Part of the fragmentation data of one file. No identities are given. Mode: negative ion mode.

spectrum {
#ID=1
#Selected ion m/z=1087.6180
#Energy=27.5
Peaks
152.995=1.00
78.958=0.59
433.236=0.37
96.968=0.06
171.006=0.04
}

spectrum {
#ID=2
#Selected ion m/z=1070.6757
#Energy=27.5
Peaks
480.310=1.00
255.233=0.98
78.958=0.18
224.069=0.07
279.233=0.07
152.995=0.06
481.312=0.05
}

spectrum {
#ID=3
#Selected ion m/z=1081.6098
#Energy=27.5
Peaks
339.199=1.00
183.011=0.41
257.212=0.35
116.928=0.31
293.213=0.31
255.232=0.28
96.959=0.25
421.239=0.25
520.249=0.23
78.958=0.21
1005.309=0.21
185.021=0.21
1020.628=0.21
894.494=0.19
}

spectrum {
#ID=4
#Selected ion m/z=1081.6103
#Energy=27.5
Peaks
116.927=1.00
339.199=0.96
183.012=0.26
353.214=0.25
157.194=0.17
932.234=0.17
690.364=0.16
159.800=0.14
}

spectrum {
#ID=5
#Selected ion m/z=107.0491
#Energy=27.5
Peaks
107.049=1.00
65.013=0.36
65.997=0.11
64.005=0.05
}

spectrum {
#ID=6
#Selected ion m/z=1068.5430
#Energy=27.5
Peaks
152.995=1.00
593.273=0.86
78.958=0.68
277.217=0.38
431.220=0.21
474.262=0.18
241.012=0.11
475.266=0.10
278.221=0.08
96.968=0.08
594.276=0.08
}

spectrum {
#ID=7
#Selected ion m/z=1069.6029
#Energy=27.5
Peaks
277.217=1.00
502.294=0.83
78.958=0.07
503.298=0.07
278.221=0.06
}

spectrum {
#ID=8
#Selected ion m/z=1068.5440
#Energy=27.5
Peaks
593.273=1.00
152.995=0.57
78.958=0.48
277.217=0.31
241.012=0.15
594.277=0.10
96.968=0.08
223.001=0.07
315.049=0.07
}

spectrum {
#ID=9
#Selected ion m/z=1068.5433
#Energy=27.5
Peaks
593.273=1.00
152.995=0.55
78.958=0.42
277.217=0.32
241.011=0.14
594.276=0.07
96.968=0.07
315.049=0.07
223.001=0.06
}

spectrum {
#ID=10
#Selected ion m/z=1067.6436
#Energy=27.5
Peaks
277.217=1.00
445.236=0.54
78.958=0.06
278.221=0.06
}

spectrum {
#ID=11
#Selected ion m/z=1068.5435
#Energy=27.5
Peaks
593.273=1.00
152.995=0.56
78.958=0.43
277.217=0.29
241.012=0.13
594.276=0.11
96.968=0.07
223.001=0.07
315.049=0.07
}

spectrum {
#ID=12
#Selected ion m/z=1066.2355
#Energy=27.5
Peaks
593.151=1.00
285.040=0.56
284.032=0.40
255.029=0.27
224.023=0.25
227.035=0.14
594.154=0.12
229.049=0.05
286.044=0.05
256.036=0.04
}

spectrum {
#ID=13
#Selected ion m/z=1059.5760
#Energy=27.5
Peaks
309.207=1.00
197.118=0.32
291.196=0.24
397.135=0.23
415.145=0.14
89.023=0.09
707.350=0.09
101.023=0.08
111.080=0.07
211.134=0.06
689.334=0.06
310.209=0.05
97.028=0.05
85.028=0.04
}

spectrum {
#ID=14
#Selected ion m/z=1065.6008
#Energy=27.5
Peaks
325.184=1.00
197.027=0.22
183.011=0.14
326.188=0.09
339.199=0.08
96.959=0.04
}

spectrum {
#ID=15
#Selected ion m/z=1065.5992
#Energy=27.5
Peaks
325.184=1.00
326.187=0.19
197.027=0.17
183.011=0.13
327.181=0.10
571.288=0.08
255.233=0.05
328.185=0.05
}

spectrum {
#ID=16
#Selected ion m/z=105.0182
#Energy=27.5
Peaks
105.018=1.00
72.992=0.94
75.007=0.44
59.012=0.24
}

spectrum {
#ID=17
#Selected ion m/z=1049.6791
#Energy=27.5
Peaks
480.309=1.00
255.233=0.97
78.958=0.17
224.069=0.08
481.312=0.06
}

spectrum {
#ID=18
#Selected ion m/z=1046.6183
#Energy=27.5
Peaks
527.286=1.00
277.217=0.39
113.023=0.09
85.028=0.09
75.007=0.07
249.061=0.07
528.289=0.07
99.008=0.04
}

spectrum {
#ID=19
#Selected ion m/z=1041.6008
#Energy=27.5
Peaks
527.286=1.00
277.217=0.41
113.023=0.08
85.028=0.07
528.289=0.07
75.007=0.07
249.061=0.06
445.236=0.06
78.958=0.04
}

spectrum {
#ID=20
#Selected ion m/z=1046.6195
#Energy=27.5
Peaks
527.286=1.00
277.217=0.31
113.023=0.11
85.028=0.11
528.289=0.08
75.008=0.07
445.235=0.05
99.008=0.04
}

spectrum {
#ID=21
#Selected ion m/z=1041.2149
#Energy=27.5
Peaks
519.114=1.00
299.019=0.52
314.043=0.49
271.025=0.38
315.050=0.24
520.117=0.09
300.025=0.06
165.018=0.06
}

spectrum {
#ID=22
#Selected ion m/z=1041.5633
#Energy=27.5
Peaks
293.212=1.00
289.181=0.50
307.191=0.43
397.135=0.35
415.145=0.15
89.023=0.12
101.023=0.10
195.138=0.08
209.118=0.08
245.190=0.07
981.538=0.07
294.215=0.06
325.184=0.05
85.028=0.05
}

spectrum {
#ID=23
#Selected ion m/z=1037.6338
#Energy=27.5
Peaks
152.995=1.00
78.958=0.65
433.236=0.41
96.968=0.06
}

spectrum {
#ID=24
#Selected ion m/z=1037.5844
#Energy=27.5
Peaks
353.216=1.00
368.233=0.45
878.830=0.44
295.228=0.40
411.054=0.39
255.233=0.38
345.049=0.32
}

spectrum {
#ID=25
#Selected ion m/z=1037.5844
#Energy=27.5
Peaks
367.231=1.00
339.198=0.75
549.268=0.66
353.214=0.65
102.082=0.54
137.967=0.52
}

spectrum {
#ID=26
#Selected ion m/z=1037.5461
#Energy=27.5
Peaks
327.217=1.00
283.137=0.46
293.212=0.38
1037.545=0.37
415.145=0.24
707.350=0.23
397.135=0.22
1001.568=0.21
725.359=0.19
171.102=0.12
691.353=0.09
309.207=0.09
183.012=0.06
211.133=0.06
}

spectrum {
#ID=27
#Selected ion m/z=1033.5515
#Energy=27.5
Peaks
505.257=1.00
277.217=0.72
152.995=0.33
78.958=0.24
506.260=0.07
278.221=0.04
}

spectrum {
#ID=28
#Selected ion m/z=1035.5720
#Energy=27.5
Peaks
327.218=1.00
211.133=0.21
309.207=0.17
229.144=0.15
415.146=0.08
171.102=0.07
328.221=0.07
291.197=0.05
397.135=0.05
}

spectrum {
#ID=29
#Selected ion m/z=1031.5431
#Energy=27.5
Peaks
101.023=1.00
73.028=0.78
161.045=0.42
113.023=0.39
83.013=0.34
309.207=0.27
149.045=0.24
89.023=0.19
197.118=0.17
253.092=0.17
221.066=0.16
96.959=0.15
143.034=0.14
119.034=0.13
}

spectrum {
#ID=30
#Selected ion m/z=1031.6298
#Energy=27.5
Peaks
293.212=1.00
225.113=0.53
737.412=0.50
275.201=0.49
171.102=0.30
461.203=0.27
207.102=0.24
121.101=0.10
738.415=0.08
181.122=0.07
243.123=0.07
294.215=0.07
99.007=0.06
163.112=0.04
}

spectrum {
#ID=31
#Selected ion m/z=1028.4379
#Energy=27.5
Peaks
164.082=1.00
126.995=0.49
336.076=0.20
293.212=0.16
134.035=0.11
415.146=0.06
397.135=0.06
149.059=0.06
}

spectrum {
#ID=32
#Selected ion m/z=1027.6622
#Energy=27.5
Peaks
697.421=1.00
349.170=0.41
698.425=0.14
367.180=0.13
328.084=0.11
113.096=0.05
255.091=0.05
267.091=0.04
253.076=0.04
}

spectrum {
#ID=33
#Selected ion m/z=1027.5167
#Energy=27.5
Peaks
595.289=1.00
152.995=0.53
279.233=0.38
78.958=0.36
241.012=0.14
596.293=0.09
96.968=0.06
223.001=0.06
315.049=0.05
}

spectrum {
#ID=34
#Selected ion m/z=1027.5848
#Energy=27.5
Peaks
309.207=1.00
397.134=0.47
277.217=0.45
291.197=0.29
89.023=0.17
71.012=0.16
415.146=0.15
101.023=0.14
97.028=0.10
113.023=0.08
235.082=0.06
310.211=0.06
171.101=0.06
367.231=0.05
}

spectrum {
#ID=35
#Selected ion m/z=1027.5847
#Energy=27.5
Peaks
309.207=1.00
397.135=0.57
277.217=0.53
291.196=0.25
367.230=0.24
197.118=0.20
71.012=0.19
101.023=0.15
415.147=0.15
89.023=0.13
125.023=0.11
113.023=0.10
310.210=0.08
171.101=0.08
}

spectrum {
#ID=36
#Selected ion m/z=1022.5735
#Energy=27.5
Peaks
277.217=1.00
505.257=0.91
152.995=0.20
78.958=0.14
278.220=0.07
506.261=0.07
}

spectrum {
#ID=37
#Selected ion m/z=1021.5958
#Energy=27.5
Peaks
329.233=1.00
199.133=0.10
211.133=0.07
293.212=0.06
169.123=0.06
330.237=0.05
}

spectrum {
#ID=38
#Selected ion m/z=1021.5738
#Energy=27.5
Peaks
325.185=1.00
78.958=0.25
326.187=0.17
183.011=0.15
197.027=0.15
311.168=0.11
293.211=0.11
211.134=0.11
307.772=0.11
230.791=0.10
222.204=0.10
928.384=0.10
227.136=0.09
}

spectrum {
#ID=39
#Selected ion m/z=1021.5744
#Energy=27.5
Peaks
325.184=1.00
327.217=0.73
397.134=0.27
326.187=0.21
707.348=0.18
415.146=0.14
183.011=0.14
197.027=0.13
277.216=0.11
725.353=0.10
71.012=0.10
101.023=0.08
339.198=0.08
311.170=0.07
}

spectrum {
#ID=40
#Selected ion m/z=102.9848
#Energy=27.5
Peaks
58.995=1.00
102.985=0.29
57.033=0.24
85.028=0.07
74.990=0.04
101.023=0.04
}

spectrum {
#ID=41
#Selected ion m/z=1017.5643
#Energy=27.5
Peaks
327.218=1.00
309.207=0.42
397.135=0.24
171.102=0.24
415.146=0.18
211.133=0.15
197.118=0.14
291.197=0.13
71.013=0.10
707.349=0.10
89.023=0.09
101.023=0.08
229.144=0.08
85.028=0.08
}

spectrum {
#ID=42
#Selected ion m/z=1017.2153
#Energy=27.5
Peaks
505.099=1.00
300.027=0.69
85.028=0.58
191.019=0.39
271.025=0.37
301.035=0.26
255.030=0.19
209.030=0.14
467.119=0.14
147.029=0.11
506.102=0.11
111.008=0.06
129.018=0.06
243.030=0.06
}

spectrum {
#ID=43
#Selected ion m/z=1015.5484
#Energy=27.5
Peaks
327.218=1.00
397.135=0.29
309.207=0.25
307.191=0.22
171.102=0.21
325.202=0.19
289.181=0.19
211.133=0.18
415.146=0.18
71.013=0.16
89.023=0.11
101.023=0.10
197.118=0.10
85.028=0.09
}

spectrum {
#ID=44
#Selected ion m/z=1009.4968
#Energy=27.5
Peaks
577.269=1.00
80.964=0.40
225.007=0.11
94.980=0.09
578.271=0.08
164.985=0.07
79.956=0.07
148.991=0.05
}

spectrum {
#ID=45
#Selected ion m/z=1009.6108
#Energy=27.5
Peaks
309.207=1.00
291.197=0.26
310.210=0.07
}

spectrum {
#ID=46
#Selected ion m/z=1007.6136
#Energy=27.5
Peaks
339.200=1.00
183.011=0.35
340.203=0.07
}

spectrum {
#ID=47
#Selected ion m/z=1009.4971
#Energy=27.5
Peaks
577.269=1.00
80.964=0.39
225.007=0.12
94.980=0.09
578.271=0.08
164.986=0.07
79.956=0.06
}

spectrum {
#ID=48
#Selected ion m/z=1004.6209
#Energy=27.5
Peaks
255.233=1.00
483.273=0.78
152.995=0.18
78.958=0.10
484.276=0.05
}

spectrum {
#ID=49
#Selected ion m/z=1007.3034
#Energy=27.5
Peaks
593.151=1.00
285.040=0.61
284.033=0.46
255.030=0.31
227.034=0.17
594.154=0.08
229.050=0.08
257.045=0.04
}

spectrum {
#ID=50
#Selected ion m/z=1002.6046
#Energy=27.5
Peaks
279.233=1.00
507.273=0.74
152.995=0.15
78.958=0.10
508.277=0.07
280.236=0.06
}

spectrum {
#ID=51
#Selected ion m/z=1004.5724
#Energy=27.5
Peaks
279.233=1.00
476.278=0.91
78.958=0.22
527.286=0.22
196.037=0.10
277.217=0.08
477.281=0.08
140.011=0.06
280.237=0.06
}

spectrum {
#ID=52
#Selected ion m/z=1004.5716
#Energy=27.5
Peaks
279.233=1.00
476.278=0.40
527.286=0.09
280.237=0.06
78.958=0.05
}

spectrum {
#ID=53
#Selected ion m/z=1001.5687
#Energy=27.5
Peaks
327.217=1.00
293.212=0.57
397.135=0.31
171.102=0.21
415.145=0.21
71.013=0.10
89.023=0.10
211.133=0.09
85.028=0.08
101.023=0.08
309.207=0.07
707.350=0.06
229.144=0.06
328.221=0.06
}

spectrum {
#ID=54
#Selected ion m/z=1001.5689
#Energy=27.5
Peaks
327.217=1.00
293.212=0.42
171.102=0.20
397.135=0.19
415.145=0.18
211.133=0.13
309.207=0.10
71.012=0.10
229.144=0.09
89.023=0.09
85.028=0.09
101.023=0.07
707.351=0.07
725.360=0.07
}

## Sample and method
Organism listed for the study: Cucurbita moschata
Mass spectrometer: Q Exactive
Title: Reference metabolome of Cucurbita moschata, several tissues, redundant spectra removed
